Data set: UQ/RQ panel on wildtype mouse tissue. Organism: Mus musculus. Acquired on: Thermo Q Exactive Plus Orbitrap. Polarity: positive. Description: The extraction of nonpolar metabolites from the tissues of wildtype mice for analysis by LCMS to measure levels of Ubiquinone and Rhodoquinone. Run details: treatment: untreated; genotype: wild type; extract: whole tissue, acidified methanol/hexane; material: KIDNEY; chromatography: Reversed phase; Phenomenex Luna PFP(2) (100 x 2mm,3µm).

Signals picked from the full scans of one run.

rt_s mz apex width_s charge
139 840.554 3.0e4 10 -
139 900.569 2.1e4 9 -
141 758.227 2.4e4 5 -
142 733.561 2.0e4 31 -
142 860.512 1.9e4 4 -
142 764.545 3.5e4 1 -
142 868.471 2.2e4 1 -
142 840.543 2.8e4 1 -
143 868.485 1.8e4 4 -
143 858.518 3.2e4 2 -
143 758.229 2.2e4 5 -
143 758.222 2.3e4 2 -
144 788.657 5.0e4 9 -
144 900.570 2.2e4 2 -
144 763.604 2.1e4 4 -
144 885.619 2.7e4 3 -
144 801.692 2.3e4 3 -
144 765.535 2.0e4 5 -
145 686.200 1.9e4 128 -
145 884.625 4.4e4 4 -
145 876.545 2.6e4 18 -
145 844.623 5.3e4 5 1
145 768.848 2.5e4 5 -
145 797.583 1.8e4 7 -
146 856.567 2.0e4 1 -
146 747.578 3.8e4 49 -
146 840.548 2.9e4 3 -
146 856.579 2.0e4 1 -
147 765.546 1.9e4 2 -
148 860.501 2.2e4 2 -
148 749.527 2.4e4 15 -
148 788.653 4.7e4 9 -
149 763.605 2.1e4 2 -
150 765.546 2.1e4 5 -
150 801.688 2.0e4 10 -
151 768.848 2.1e4 2 -
153 876.534 2.0e4 1 -
153 758.228 2.3e4 7 -
153 765.537 2.0e4 2 -
153 856.583 2.2e4 2 -
153 876.548 2.1e4 1 -
154 860.512 2.1e4 2 -
155 829.547 2.0e4 28 -
155 840.553 3.5e4 25 -
155 805.561 2.1e4 31 -
155 758.234 2.0e4 1 -
155 737.581 1.9e4 16 -
155 738.540 1.9e4 13 -
156 764.534 4.5e4 17 -
156 852.510 2.9e4 5 -
156 788.644 4.2e4 2 1
156 768.323 1.9e4 8 -
156 758.225 2.4e4 3 -
157 860.504 1.9e4 3 -
157 900.560 2.1e4 17 -
157 852.510 2.5e4 6 1
157 815.559 5.2e4 32 -
157 765.540 2.2e4 5 -
158 859.530 2.5e4 21 -
158 788.646 4.6e4 3 -
159 856.586 2.3e4 3 -
159 716.534 2.1e4 15 -
159 764.548 3.9e4 2 -
159 758.222 2.1e4 2 -
159 768.848 1.8e4 2 -
160 815.698 6.2e4 4 -
161 802.563 1.9e4 36 -
162 788.657 4.2e4 1 -
162 765.550 2.2e4 5 -
163 815.706 6.5e4 6 -
163 737.588 1.9e4 1 -
163 860.509 2.3e4 2 -
163 925.513 2.3e4 29 -
163 852.516 2.2e4 2 -
164 801.688 2.3e4 10 -
164 788.653 4.8e4 5 -
165 856.570 1.8e4 1 -
165 859.531 2.4e4 6 -
165 765.541 2.3e4 4 -
166 860.519 1.9e4 6 -
166 852.501 2.2e4 3 -
166 925.503 1.9e4 1 -
166 900.560 1.9e4 1 -
166 788.645 4.4e4 1 1
166 858.517 2.4e4 2 -
167 749.528 2.2e4 8 -
167 765.539 2.2e4 1 -
167 856.574 1.8e4 1 -
168 900.558 2.1e4 8 -
168 858.516 2.6e4 1 -
168 933.542 1.9e4 56 1
168 788.654 5.1e4 4 -
168 704.563 3.0e4 2 -
168 856.565 1.8e4 1 -
169 760.219 2.1e4 185 -
169 885.546 1.9e4 17 1
169 721.582 1.9e4 3 -
169 737.587 2.0e4 2 -
169 815.561 4.7e4 3 -
169 856.588 2.1e4 2 -
170 763.607 2.2e4 7 -
170 815.696 6.4e4 1 -
170 721.571 1.9e4 5 -
170 852.510 2.5e4 6 -
171 698.557 6.3e4 7 1
171 815.552 4.3e4 2 -
171 680.549 2.0e4 5 -
172 815.558 4.7e4 7 -
172 880.598 2.1e4 1 -
172 749.528 2.6e4 9 -
172 856.583 2.1e4 3 -
173 720.548 4.1e4 4 -
173 758.228 2.6e4 76 -
173 765.547 2.5e4 11 -
174 805.559 2.0e4 6 -
174 852.516 2.1e4 4 -
174 860.508 2.0e4 4 -
174 720.562 3.9e4 16 -
174 859.528 2.4e4 9 -
174 856.592 2.1e4 2 -
176 900.557 1.9e4 3 -
177 815.705 6.1e4 5 -
177 801.688 2.2e4 12 -
178 749.529 2.0e4 34 -
178 817.591 1.9e4 2 -
178 815.562 4.2e4 1 -
179 876.545 2.6e4 37 -
179 763.609 2.5e4 40 -
179 801.681 2.3e4 2 -
179 631.558 1.9e4 41 -
179 856.573 2.2e4 2 -
179 900.560 2.1e4 45 -
179 788.652 5.1e4 22 -
179 859.527 2.5e4 13 1
180 885.542 1.9e4 18 -
180 815.695 6.3e4 5 -
180 747.583 3.1e4 27 -
180 925.512 2.1e4 45 -
180 805.558 2.0e4 7 -
186 716.533 2.2e4 18 -
190 801.688 2.2e4 24 -
191 815.696 6.1e4 7 -
191 789.654 1.9e4 26 -
192 716.559 3.1e4 11 1
192 856.595 1.9e4 12 -
196 859.526 2.4e4 36 -
199 747.593 2.4e4 6 -
202 789.654 1.9e4 13 -
203 817.582 2.1e4 4 -
203 788.658 5.3e4 5 -
204 748.517 2.4e4 27 -
205 747.587 2.7e4 14 -
207 796.592 3.6e4 7 -
208 796.587 3.3e4 21 -
210 736.481 3.4e4 12 -
210 736.578 5.7e4 6 -
213 723.532 2.1e4 19 -
215 788.647 5.4e4 5 1
216 815.697 6.4e4 18 -
216 817.576 1.8e4 6 -
223 722.558 2.6e4 6 -
223 885.545 1.9e4 18 -
223 682.567 3.0e4 16 1
224 762.599 7.0e4 7 -
224 747.598 2.5e4 7 -
227 719.563 2.2e4 4 -
230 689.557 2.1e4 7 -
231 858.509 2.8e4 67 -
231 876.546 2.6e4 53 -
232 859.529 2.7e4 15 -
233 912.570 2.8e4 69 1
234 839.545 4.3e4 13 -
234 910.562 2.5e4 9 -
234 883.530 2.3e4 25 -
235 689.568 3.1e4 7 -
235 852.547 2.0e4 12 1
235 816.705 3.3e4 14 -
236 890.590 2.8e4 96 -
237 737.579 2.9e4 9 -
237 712.487 3.2e4 7 1
237 726.552 2.7e4 5 -
237 885.548 2.5e4 17 1
238 605.547 3.8e4 22 -
238 723.534 3.1e4 10 -
238 902.570 2.7e4 17 1
238 862.626 1.9e4 7 -
238 878.518 1.8e4 2 -
239 801.693 4.1e4 14 -
239 693.530 2.6e4 3 -
239 747.601 6.5e4 12 -
239 621.496 5.3e4 6 1
239 623.503 4.7e4 21 1
239 731.583 4.5e4 12 -
239 844.524 3.4e4 6 1
239 611.538 3.3e4 16 -
239 900.557 3.1e4 15 1
239 689.552 3.0e4 6 -
239 612.524 2.2e4 9 -
240 656.621 3.0e4 4 1
240 860.618 2.4e4 9 -
